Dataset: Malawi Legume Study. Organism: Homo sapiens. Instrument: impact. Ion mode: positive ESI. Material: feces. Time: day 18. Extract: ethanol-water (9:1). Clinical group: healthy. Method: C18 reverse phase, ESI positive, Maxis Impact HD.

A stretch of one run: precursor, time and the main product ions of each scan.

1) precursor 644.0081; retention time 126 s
[304.916, 6]; [359.045, 10]; [404.881, 8]
[410.088, 6]; [432.998, 7]; [482.536, 9]
[496.520, 7]; [521.920, 7]; [575.965, 6]
[644.014, 100]

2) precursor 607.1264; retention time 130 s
[156.014, 7]; [293.022, 8]; [308.978, 7]
[337.106, 100]; [338.108, 18]; [339.115, 11]
[345.000, 6]; [363.009, 7]; [403.076, 5]
[435.458, 6]

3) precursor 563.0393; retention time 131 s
[156.012, 21]; [257.031, 11]; [293.014, 100]
[294.012, 16]; [295.009, 37]; [311.021, 23]
[381.113, 10]; [399.056, 10]; [445.919, 11]
[474.012, 10]

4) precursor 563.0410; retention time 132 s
[271.029, 14]; [272.036, 7]; [293.015, 100]
[294.012, 18]; [295.017, 9]; [346.997, 6]
[438.472, 6]; [439.195, 6]; [471.033, 7]
[501.901, 7]

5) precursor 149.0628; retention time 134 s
[103.024, 6]; [104.009, 5]; [105.031, 27]
[122.025, 6]; [126.999, 4]; [131.972, 3]
[146.051, 6]; [149.059, 100]

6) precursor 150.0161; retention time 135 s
[99.005, 20]; [104.009, 10]; [105.037, 33]
[106.044, 12]; [117.012, 12]; [122.022, 20]
[127.017, 12]; [128.024, 10]; [132.102, 14]
[150.014, 100]

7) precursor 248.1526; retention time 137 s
[112.104, 12]; [155.122, 40]; [163.040, 14]
[189.002, 10]; [203.223, 11]; [225.093, 92]
[229.098, 10]; [229.199, 11]; [237.036, 10]
[248.153, 100]

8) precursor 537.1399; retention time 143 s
[205.017, 26]; [223.027, 44]; [241.039, 100]
[242.040, 11]; [259.046, 8]; [288.048, 10]
[371.079, 58]; [372.090, 14]; [389.094, 91]
[390.092, 22]

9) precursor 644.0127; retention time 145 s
[222.049, 7]; [232.967, 8]; [250.942, 8]
[348.959, 6]; [383.404, 8]; [390.012, 6]
[457.138, 7]; [601.983, 9]; [641.033, 8]
[644.011, 100]

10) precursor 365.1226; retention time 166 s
[106.028, 73]; [121.102, 85]; [132.997, 79]
[159.058, 100]; [201.122, 91]; [241.947, 82]
[250.059, 79]; [317.178, 73]; [347.989, 88]
[361.043, 73]

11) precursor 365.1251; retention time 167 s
[99.044, 63]; [99.111, 84]; [124.077, 74]
[136.065, 58]; [220.186, 95]; [245.961, 60]
[283.081, 76]; [317.038, 82]; [319.019, 100]
[358.137, 60]

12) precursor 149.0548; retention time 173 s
[105.033, 100]; [106.028, 14]; [121.067, 12]
[131.073, 19]

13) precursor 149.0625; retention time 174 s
[77.037, 3]; [105.034, 10]; [122.021, 3]
[126.025, 3]; [130.066, 3]; [131.930, 3]
[135.168, 3]; [149.060, 100]

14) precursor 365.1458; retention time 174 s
[121.068, 88]; [173.081, 73]; [175.028, 100]
[193.121, 76]; [240.922, 73]; [254.949, 73]
[292.071, 85]; [314.162, 94]; [351.953, 85]
[359.249, 73]

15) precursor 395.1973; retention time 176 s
[133.056, 10]; [196.073, 11]; [211.099, 16]
[226.125, 30]; [271.119, 56]; [272.130, 37]
[296.039, 10]; [337.103, 30]; [339.004, 15]
[395.201, 100]

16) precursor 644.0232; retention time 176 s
[233.084, 63]; [251.126, 61]; [293.003, 56]
[296.995, 100]; [318.139, 59]; [344.928, 80]
[359.941, 80]; [365.154, 59]; [391.054, 56]
[469.060, 78]

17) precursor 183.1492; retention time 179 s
[113.967, 5]; [140.045, 5]; [156.140, 100]
[159.967, 16]; [181.043, 5]; [183.151, 55]

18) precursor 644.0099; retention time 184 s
[202.140, 9]; [285.071, 8]; [354.864, 6]
[377.123, 9]; [476.192, 8]; [582.865, 7]
[602.022, 14]; [626.230, 8]; [641.021, 7]
[644.009, 100]

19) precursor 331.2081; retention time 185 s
[149.061, 100]; [150.063, 5]; [188.048, 4]
[253.190, 4]; [276.890, 4]; [329.158, 5]
[329.201, 9]; [331.212, 51]

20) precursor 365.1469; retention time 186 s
[99.987, 87]; [115.959, 80]; [130.024, 100]
[152.066, 87]; [206.123, 87]; [220.992, 87]
[224.939, 80]; [323.948, 83]; [329.403, 90]
[340.092, 80]

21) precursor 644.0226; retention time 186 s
[242.054, 100]; [283.867, 70]; [309.073, 59]
[331.112, 63]; [337.221, 76]; [390.106, 59]
[452.038, 61]; [519.019, 65]; [548.989, 59]
[557.707, 63]

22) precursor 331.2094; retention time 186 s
[149.059, 84]; [150.063, 5]; [175.030, 3]
[271.095, 4]; [285.069, 4]; [289.031, 4]
[296.126, 4]; [329.196, 7]; [331.207, 100]

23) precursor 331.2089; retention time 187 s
[149.060, 58]; [161.900, 3]; [179.017, 3]
[201.116, 3]; [246.907, 3]; [273.951, 3]
[301.161, 4]; [315.663, 3]; [329.193, 12]
[331.211, 100]

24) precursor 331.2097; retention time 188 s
[149.059, 39]; [150.060, 5]; [185.122, 3]
[219.026, 2]; [287.080, 3]; [299.081, 3]
[308.074, 2]; [329.069, 3]; [329.193, 8]
[331.209, 100]

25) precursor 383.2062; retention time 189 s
[131.110, 15]; [184.084, 10]; [212.909, 10]
[223.065, 10]; [258.123, 12]; [259.133, 100]
[259.253, 10]; [331.207, 13]; [366.082, 13]
[383.209, 80]

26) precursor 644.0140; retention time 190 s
[86.098, 13]; [343.988, 11]; [354.160, 10]
[361.390, 9]; [364.898, 9]; [383.107, 12]
[544.797, 10]; [602.027, 12]; [641.009, 11]
[644.005, 100]

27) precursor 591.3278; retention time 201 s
[93.926, 12]; [164.070, 12]; [260.901, 12]
[339.228, 11]; [343.095, 10]; [343.167, 100]
[344.163, 28]; [372.387, 12]; [415.190, 12]
[436.230, 12]

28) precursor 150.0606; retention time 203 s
[105.034, 61]; [105.068, 32]; [106.089, 47]
[122.014, 34]; [132.004, 100]; [150.059, 71]

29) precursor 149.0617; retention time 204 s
[105.033, 25]; [126.014, 6]; [149.059, 100]

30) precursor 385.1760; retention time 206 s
[86.097, 6]; [117.998, 6]; [227.063, 6]
[247.064, 7]; [256.962, 8]; [278.047, 7]
[351.105, 8]; [383.205, 12]; [383.294, 8]
[385.180, 100]

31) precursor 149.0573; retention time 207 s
[77.039, 6]; [105.034, 28]; [132.006, 10]
[140.958, 6]; [144.981, 3]; [149.060, 100]

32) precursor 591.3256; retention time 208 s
[211.123, 8]; [299.137, 9]; [318.941, 7]
[343.167, 100]; [344.167, 32]; [467.244, 11]
[516.053, 8]; [554.115, 6]; [588.516, 9]
[591.320, 80]

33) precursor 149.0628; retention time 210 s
[87.020, 6]; [90.894, 10]; [91.055, 6]
[97.988, 5]; [105.034, 20]; [126.969, 5]
[145.009, 7]; [147.073, 4]; [149.060, 100]

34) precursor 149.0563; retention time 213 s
[90.900, 4]; [95.054, 4]; [99.002, 4]
[105.034, 21]; [116.076, 3]; [124.033, 6]
[130.084, 3]; [149.058, 100]

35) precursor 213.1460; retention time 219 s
[82.028, 8]; [116.085, 8]; [124.076, 9]
[126.055, 9]; [146.006, 8]; [147.992, 9]
[152.947, 8]; [165.018, 9]; [179.051, 9]
[213.145, 100]

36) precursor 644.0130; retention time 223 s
[133.077, 8]; [146.053, 8]; [299.043, 9]
[322.913, 8]; [514.956, 9]; [524.416, 8]
[524.438, 9]; [568.492, 11]; [640.987, 8]
[644.008, 100]

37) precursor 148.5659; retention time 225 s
[97.032, 33]; [105.033, 100]; [106.039, 38]
[125.017, 20]; [126.060, 33]; [126.998, 27]
[132.004, 24]

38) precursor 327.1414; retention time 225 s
[176.064, 7]; [180.049, 8]; [207.118, 8]
[209.106, 8]; [223.097, 8]; [225.010, 8]
[300.970, 10]; [316.128, 7]; [325.168, 14]
[327.141, 100]

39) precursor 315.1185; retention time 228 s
[105.032, 12]; [149.060, 100]; [150.065, 10]

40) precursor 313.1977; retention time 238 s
[105.032, 14]; [149.061, 100]; [160.924, 6]
[165.005, 7]; [170.997, 4]; [235.111, 7]
[241.023, 6]; [263.083, 5]; [311.277, 5]
[313.200, 51]

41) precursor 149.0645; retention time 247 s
[80.981, 42]; [105.037, 100]; [110.974, 31]
[120.090, 37]; [121.074, 42]; [132.005, 63]
[146.033, 35]

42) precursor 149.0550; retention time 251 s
[97.993, 34]; [105.031, 100]; [117.984, 34]
[122.074, 49]

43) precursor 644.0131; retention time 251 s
[139.055, 12]; [215.031, 12]; [280.046, 10]
[313.181, 9]; [372.333, 11]; [445.273, 11]
[480.039, 10]; [575.048, 10]; [576.565, 12]
[644.009, 100]

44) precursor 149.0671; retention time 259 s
[105.034, 100]; [112.009, 23]; [137.041, 15]

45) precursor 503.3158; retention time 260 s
[146.083, 71]; [195.051, 67]; [226.034, 67]
[287.062, 78]; [337.103, 67]; [412.022, 82]
[437.966, 67]; [450.308, 67]; [463.007, 100]
[500.377, 87]

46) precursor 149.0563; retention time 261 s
[88.016, 26]; [95.050, 32]; [105.030, 100]

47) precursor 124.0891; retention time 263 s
[83.063, 10]; [108.060, 7]; [124.087, 100]

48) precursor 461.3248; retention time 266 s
[107.983, 9]; [151.005, 9]; [163.145, 9]
[221.854, 8]; [238.885, 8]; [239.179, 8]
[308.802, 8]; [332.922, 10]; [459.316, 12]
[461.322, 100]

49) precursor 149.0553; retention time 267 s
[105.034, 100]; [120.987, 32]; [146.024, 62]

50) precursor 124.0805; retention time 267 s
[83.059, 61]; [83.979, 82]; [112.044, 100]
[116.942, 55]

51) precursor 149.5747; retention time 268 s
[105.030, 88]; [106.035, 100]; [121.037, 57]
[128.015, 65]; [132.102, 95]; [134.992, 80]
[138.030, 85]

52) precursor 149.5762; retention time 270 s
[105.037, 100]; [110.087, 34]; [113.962, 33]
[115.851, 23]; [123.093, 28]; [129.061, 39]
[132.004, 19]; [133.006, 22]; [140.950, 26]

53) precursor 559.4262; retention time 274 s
[117.093, 61]; [175.136, 100]; [233.175, 27]
[236.106, 16]; [292.884, 20]; [368.098, 20]
[368.916, 21]; [541.401, 23]; [542.411, 20]
[559.428, 29]

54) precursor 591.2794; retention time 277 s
[120.083, 15]; [146.062, 29]; [180.103, 36]
[181.107, 22]; [303.169, 46]; [304.191, 15]
[328.149, 16]; [343.166, 100]; [344.168, 22]
[385.160, 21]

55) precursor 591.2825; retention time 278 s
[146.058, 25]; [180.104, 39]; [203.085, 35]
[303.169, 48]; [343.170, 100]; [344.174, 20]
[345.168, 19]; [384.155, 56]; [410.212, 25]
[589.298, 20]

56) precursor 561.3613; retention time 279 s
[159.009, 11]; [234.187, 10]; [349.255, 12]
[355.165, 14]; [423.064, 12]; [468.980, 11]
[545.766, 9]; [554.056, 11]; [559.286, 11]
[561.363, 100]

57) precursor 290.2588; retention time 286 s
[107.084, 19]; [158.972, 23]; [175.090, 28]
[210.222, 21]; [222.002, 19]; [242.250, 100]
[242.751, 21]; [259.017, 21]; [272.002, 19]
[288.256, 21]

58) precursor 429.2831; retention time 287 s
[114.090, 9]; [155.110, 11]; [187.151, 8]
[241.147, 9]; [334.933, 10]; [377.009, 11]
[387.371, 9]; [390.164, 8]; [413.236, 8]
[429.285, 100]

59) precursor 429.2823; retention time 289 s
[90.975, 12]; [122.101, 7]; [168.902, 7]
[183.071, 8]; [213.014, 7]; [230.953, 7]
[355.254, 8]; [392.014, 7]; [413.313, 12]
[429.285, 100]

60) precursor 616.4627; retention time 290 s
[117.089, 63]; [204.973, 43]; [245.938, 45]
[246.924, 55]; [287.945, 38]; [331.962, 52]
[351.958, 53]; [540.012, 66]; [558.022, 43]
[616.457, 100]

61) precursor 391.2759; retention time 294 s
[133.101, 6]; [185.129, 6]; [193.118, 6]
[213.168, 8]; [337.251, 24]; [355.212, 6]
[355.264, 100]; [356.268, 26]; [373.273, 64]
[374.273, 13]

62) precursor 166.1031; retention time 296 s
[84.958, 36]; [85.964, 17]; [102.970, 36]
[120.977, 16]; [124.086, 100]; [125.992, 28]
[134.028, 22]; [143.993, 28]; [149.097, 17]
[150.061, 17]

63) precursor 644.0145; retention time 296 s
[77.019, 8]; [125.035, 8]; [175.073, 13]
[327.171, 8]; [345.123, 8]; [381.719, 12]
[520.952, 8]; [596.563, 9]; [620.032, 8]
[644.007, 100]

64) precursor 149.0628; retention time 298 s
[77.037, 8]; [80.947, 5]; [105.013, 6]
[105.032, 32]; [108.914, 6]; [149.061, 100]

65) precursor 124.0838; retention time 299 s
[83.060, 100]; [84.047, 50]; [84.960, 26]
[95.086, 24]; [117.956, 27]

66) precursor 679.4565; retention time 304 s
[184.070, 10]; [186.118, 10]; [336.133, 10]
[337.108, 25]; [365.143, 33]; [366.134, 15]
[421.154, 10]; [588.944, 11]; [602.529, 12]
[679.458, 100]

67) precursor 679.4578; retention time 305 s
[234.945, 8]; [250.017, 9]; [365.137, 27]
[399.013, 11]; [416.061, 9]; [473.202, 9]
[492.907, 12]; [634.949, 11]; [676.467, 11]
[679.454, 100]

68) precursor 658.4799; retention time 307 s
[103.052, 10]; [117.091, 100]; [175.134, 65]
[233.174, 23]; [234.183, 17]; [241.118, 11]
[285.002, 11]; [291.215, 34]; [407.309, 11]
[658.486, 22]

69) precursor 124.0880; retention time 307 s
[115.970, 7]; [124.086, 100]

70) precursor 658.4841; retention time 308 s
[117.091, 100]; [175.133, 69]; [179.010, 7]
[210.923, 6]; [218.076, 6]; [233.176, 26]
[331.144, 8]; [349.261, 8]; [407.298, 14]
[615.219, 6]

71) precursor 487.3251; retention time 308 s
[272.948, 9]; [280.015, 8]; [339.169, 8]
[345.652, 12]; [354.969, 9]; [406.497, 13]
[442.826, 10]; [445.247, 7]; [448.967, 11]
[487.320, 100]

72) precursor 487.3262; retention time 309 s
[115.074, 6]; [162.111, 6]; [172.073, 8]
[203.174, 6]; [211.031, 6]; [249.031, 6]
[313.266, 7]; [409.186, 10]; [447.221, 7]
[487.323, 100]

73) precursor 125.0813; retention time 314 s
[83.060, 48]; [84.960, 87]; [108.045, 100]
[120.979, 32]

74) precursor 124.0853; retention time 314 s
[83.053, 3]; [84.045, 5]; [84.960, 2]
[113.965, 3]; [124.087, 100]

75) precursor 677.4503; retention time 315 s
[175.134, 16]; [234.177, 16]; [318.721, 14]
[336.809, 15]; [337.104, 15]; [365.140, 61]
[428.179, 28]; [514.699, 17]; [606.527, 15]
[677.444, 100]

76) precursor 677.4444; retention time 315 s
[82.026, 9]; [166.093, 14]; [333.162, 12]
[337.102, 33]; [365.133, 40]; [366.145, 10]
[381.686, 8]; [441.144, 9]; [630.210, 8]
[677.441, 100]

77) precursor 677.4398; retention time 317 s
[117.996, 11]; [221.151, 10]; [270.270, 13]
[288.290, 21]; [337.123, 13]; [365.138, 65]
[485.547, 11]; [653.179, 11]; [657.485, 10]
[677.438, 100]

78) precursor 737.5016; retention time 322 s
[128.945, 3]; [176.996, 2]; [222.045, 3]
[432.949, 2]; [475.099, 2]; [510.373, 2]
[587.216, 2]; [661.842, 3]; [735.557, 2]
[737.502, 100]

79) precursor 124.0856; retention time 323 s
[83.061, 4]; [115.967, 3]; [124.088, 100]

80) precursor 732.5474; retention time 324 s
[117.093, 30]; [175.134, 31]; [184.076, 20]
[208.095, 12]; [349.270, 15]; [359.223, 11]
[465.353, 13]; [465.724, 14]; [716.532, 12]
[732.548, 100]

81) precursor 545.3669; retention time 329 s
[113.065, 4]; [143.035, 6]; [149.030, 8]
[172.029, 4]; [286.246, 5]; [317.235, 5]
[337.103, 10]; [405.028, 4]; [503.323, 6]
[545.364, 100]

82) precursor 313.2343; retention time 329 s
[105.031, 5]; [107.087, 7]; [125.099, 5]
[149.014, 5]; [149.060, 52]; [164.916, 4]
[191.047, 8]; [250.955, 5]; [293.209, 8]
[313.236, 100]

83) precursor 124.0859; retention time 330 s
[83.059, 5]; [124.088, 100]

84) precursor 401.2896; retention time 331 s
[155.074, 5]; [177.026, 10]; [215.185, 5]
[233.130, 6]; [249.093, 7]; [295.980, 6]
[353.207, 5]; [399.204, 8]; [399.308, 11]
[401.289, 100]

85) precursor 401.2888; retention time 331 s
[113.058, 6]; [143.105, 6]; [151.981, 7]
[233.922, 5]; [251.068, 5]; [297.358, 7]
[327.141, 6]; [383.056, 6]; [399.310, 45]
[401.287, 100]

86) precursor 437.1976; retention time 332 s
[99.084, 12]; [267.287, 13]; [268.257, 12]
[299.256, 100]; [300.268, 16]; [379.228, 11]
[385.344, 13]; [418.364, 13]; [422.256, 19]
[437.199, 75]

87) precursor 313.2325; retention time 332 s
[105.033, 21]; [123.085, 6]; [125.096, 6]
[149.060, 100]; [167.055, 6]; [168.090, 6]
[229.008, 6]; [256.126, 10]; [261.058, 6]
[313.236, 62]

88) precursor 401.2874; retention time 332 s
[134.096, 5]; [181.005, 5]; [209.945, 5]
[243.994, 6]; [323.262, 5]; [353.232, 8]
[358.010, 6]; [399.249, 5]; [399.306, 11]
[401.284, 100]

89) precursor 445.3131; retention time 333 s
[96.088, 10]; [183.171, 11]; [197.141, 9]
[226.111, 10]; [245.010, 13]; [268.938, 14]
[387.416, 10]; [442.350, 13]; [443.340, 17]
[445.318, 100]

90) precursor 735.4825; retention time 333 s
[175.146, 8]; [220.038, 7]; [390.966, 7]
[545.036, 8]; [575.844, 8]; [607.042, 8]
[618.848, 7]; [641.315, 8]; [732.537, 10]
[735.486, 100]

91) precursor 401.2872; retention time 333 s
[95.087, 6]; [291.104, 7]; [324.992, 6]
[357.999, 6]; [376.876, 6]; [398.923, 6]
[399.081, 7]; [399.312, 17]; [399.378, 6]
[401.290, 100]

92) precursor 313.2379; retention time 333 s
[86.097, 10]; [105.035, 12]; [149.019, 10]
[149.059, 100]; [150.038, 9]; [150.064, 10]
[236.238, 12]; [278.248, 20]; [311.210, 12]
[311.259, 12]

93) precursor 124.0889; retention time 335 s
[83.061, 3]; [96.047, 4]; [107.063, 7]
[124.088, 100]

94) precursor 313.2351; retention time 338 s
[95.053, 10]; [105.032, 9]; [105.047, 6]
[149.061, 100]; [161.019, 7]; [165.162, 6]
[186.032, 6]; [256.110, 6]; [271.024, 6]
[311.189, 9]

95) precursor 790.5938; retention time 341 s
[124.997, 30]; [175.131, 43]; [275.997, 35]
[291.219, 32]; [356.875, 31]; [379.659, 35]
[466.344, 38]; [666.281, 41]; [700.802, 34]
[790.601, 100]

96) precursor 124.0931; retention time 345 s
[84.044, 100]; [90.948, 62]; [96.078, 100]
[102.971, 83]

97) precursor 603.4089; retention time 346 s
[123.055, 7]; [212.053, 7]; [231.137, 6]
[325.300, 7]; [337.101, 9]; [350.073, 6]
[499.488, 6]; [555.118, 6]; [593.308, 6]
[603.414, 100]

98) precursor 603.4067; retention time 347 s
[123.074, 7]; [171.055, 6]; [172.940, 8]
[268.077, 6]; [341.306, 16]; [431.313, 5]
[538.077, 6]; [542.023, 10]; [583.321, 6]
[603.405, 100]

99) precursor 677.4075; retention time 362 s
[173.119, 6]; [337.107, 22]; [365.134, 15]
[366.145, 14]; [394.245, 7]; [536.544, 7]
[537.491, 14]; [619.768, 7]; [632.985, 7]
[677.411, 100]

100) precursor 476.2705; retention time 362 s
[120.969, 14]; [214.111, 9]; [248.073, 8]
[313.273, 12]; [433.149, 9]; [433.236, 69]
[434.238, 15]; [473.405, 9]; [474.316, 16]
[476.276, 100]

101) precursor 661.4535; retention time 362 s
[144.062, 12]; [225.132, 10]; [255.042, 11]
[298.013, 11]; [364.272, 10]; [522.504, 17]
[522.593, 11]; [599.182, 11]; [619.406, 14]
[661.456, 100]

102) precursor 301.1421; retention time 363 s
[93.071, 10]; [97.103, 10]; [101.059, 10]
[112.978, 15]; [156.016, 13]; [168.034, 11]
[186.094, 10]; [251.846, 10]; [255.144, 10]
[301.138, 100]

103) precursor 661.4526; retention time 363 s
[125.035, 8]; [171.077, 11]; [184.121, 9]
[192.107, 8]; [239.001, 9]; [402.228, 9]
[466.032, 10]; [522.558, 9]; [598.247, 11]
[661.445, 100]

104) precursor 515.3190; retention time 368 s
[80.950, 6]; [104.107, 9]; [140.909, 6]
[185.135, 6]; [240.142, 8]; [300.027, 7]
[361.227, 8]; [459.239, 14]; [513.478, 6]
[515.321, 100]

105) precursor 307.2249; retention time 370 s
[89.061, 11]; [107.068, 7]; [138.091, 8]
[143.090, 11]; [147.112, 7]; [217.067, 8]
[234.888, 12]; [305.165, 8]; [305.205, 8]
[307.227, 100]

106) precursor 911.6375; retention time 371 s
[117.094, 74]; [229.018, 79]; [233.937, 93]
[258.112, 64]; [341.204, 100]; [359.123, 67]
[455.309, 69]; [526.205, 76]; [681.387, 93]
[907.674, 69]

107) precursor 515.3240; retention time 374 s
[104.105, 8]; [142.030, 11]; [193.147, 9]
[265.078, 7]; [327.293, 12]; [341.311, 12]
[459.254, 12]; [513.371, 7]; [513.421, 7]
[515.320, 100]

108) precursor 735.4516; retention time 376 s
[115.072, 8]; [140.048, 10]; [184.066, 17]
[312.087, 10]; [397.195, 11]; [429.335, 8]
[445.204, 9]; [689.438, 13]; [690.452, 10]
[735.456, 100]

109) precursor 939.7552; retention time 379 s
[321.211, 8]; [339.221, 36]; [340.225, 8]
[345.239, 27]; [357.232, 45]; [358.236, 9]
[375.242, 21]; [639.489, 100]; [640.492, 41]
[641.494, 9]

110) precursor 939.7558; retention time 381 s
[321.213, 7]; [339.222, 37]; [340.225, 6]
[345.239, 31]; [357.233, 43]; [358.237, 7]
[375.244, 20]; [639.489, 100]; [640.492, 38]
[641.494, 8]

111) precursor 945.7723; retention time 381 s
[345.239, 100]; [346.241, 18]; [640.490, 6]
[641.495, 6]; [645.505, 18]; [646.510, 8]

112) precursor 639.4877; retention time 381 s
[321.209, 22]; [337.103, 13]; [339.223, 92]
[340.227, 24]; [345.243, 7]; [357.232, 98]
[358.240, 15]; [375.244, 38]; [376.245, 13]
[639.491, 100]

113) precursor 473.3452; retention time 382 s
[117.088, 10]; [339.224, 12]; [345.242, 18]
[346.241, 7]; [349.018, 7]; [349.104, 6]
[375.259, 6]; [433.216, 7]; [433.234, 7]
[473.346, 100]

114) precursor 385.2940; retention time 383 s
[82.067, 9]; [82.944, 10]; [130.053, 12]
[323.251, 9]; [339.225, 25]; [346.237, 11]
[357.227, 13]; [375.242, 16]; [376.236, 9]
[385.292, 100]

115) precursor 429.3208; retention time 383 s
[107.085, 9]; [125.050, 10]; [174.107, 9]
[225.169, 10]; [248.178, 9]; [307.283, 11]
[375.240, 17]; [389.152, 9]; [413.235, 9]
[429.317, 100]

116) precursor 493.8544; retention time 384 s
[104.110, 45]; [117.096, 29]; [131.070, 34]
[173.021, 37]; [184.076, 100]; [186.122, 31]
[233.176, 23]; [244.161, 35]; [413.882, 20]
[421.509, 31]

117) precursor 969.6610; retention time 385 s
[175.131, 10]; [203.122, 9]; [668.500, 8]
[673.246, 7]; [873.081, 6]; [947.073, 7]
[965.724, 8]; [966.438, 7]; [966.736, 7]
[969.670, 100]

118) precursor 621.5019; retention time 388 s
[245.936, 4]; [246.921, 4]; [287.951, 4]
[289.945, 4]; [321.240, 100]; [322.245, 20]
[393.969, 5]; [477.989, 5]; [540.006, 14]
[558.021, 5]
